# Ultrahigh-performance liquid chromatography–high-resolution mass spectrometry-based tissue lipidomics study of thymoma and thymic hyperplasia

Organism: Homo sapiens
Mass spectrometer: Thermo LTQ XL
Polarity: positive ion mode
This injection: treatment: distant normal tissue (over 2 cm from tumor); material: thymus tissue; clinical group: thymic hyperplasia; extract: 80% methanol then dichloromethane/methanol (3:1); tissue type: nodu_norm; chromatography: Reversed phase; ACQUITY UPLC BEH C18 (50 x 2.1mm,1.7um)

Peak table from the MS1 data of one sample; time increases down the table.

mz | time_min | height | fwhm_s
224.950 | 16.49 | 1.8e4 | 9
873.035 | 16.49 | 1.6e4 | 5
873.103 | 16.49 | 1.6e4 | 6
872.410 | 16.49 | 1.5e4 | 12
338.322 | 16.49 | 1.3e4 | 12
881.762 | 16.49 | 1.3e4 | 10
198.195 | 16.49 | 1.2e4 | 5
444.398 | 16.49 | 1.1e4 | 37
221.412 | 16.49 | 1.1e4 | 8
1179.909 | 16.49 | 1.1e4 | 5
820.713 | 16.49 | 9.9e3 | 8
473.394 | 16.49 | 8.2e3 | 45
837.730 | 16.49 | 7.9e3 | 6
853.717 | 16.49 | 7.8e3 | 9
876.781 | 16.51 | 7.8e4 | 8
218.196 | 16.51 | 4.2e4 | 11
879.731 | 16.51 | 3.2e4 | 14
224.700 | 16.51 | 2.7e4 | 11
872.543 | 16.51 | 2.4e4 | 5
914.791 | 16.51 | 2.3e4 | 8
429.337 | 16.51 | 2.3e4 | 11
218.446 | 16.51 | 2.3e4 | 10
926.844 | 16.51 | 1.9e4 | 15
873.664 | 16.51 | 1.9e4 | 12
966.003 | 16.51 | 1.8e4 | 14
873.057 | 16.51 | 1.8e4 | 6
916.795 | 16.51 | 1.7e4 | 13
873.585 | 16.51 | 1.6e4 | 7
873.072 | 16.51 | 1.5e4 | 5
800.566 | 16.51 | 1.5e4 | 13
873.959 | 16.51 | 1.4e4 | 5
872.466 | 16.51 | 1.4e4 | 5
1043.837 | 16.51 | 1.4e4 | 12
821.769 | 16.51 | 1.4e4 | 5
618.243 | 16.51 | 1.2e4 | 10
941.834 | 16.51 | 1.2e4 | 15
901.770 | 16.51 | 1.1e4 | 6
943.814 | 16.51 | 1.1e4 | 13
823.768 | 16.51 | 8.1e3 | 10
901.826 | 16.52 | 3.3e4 | 10
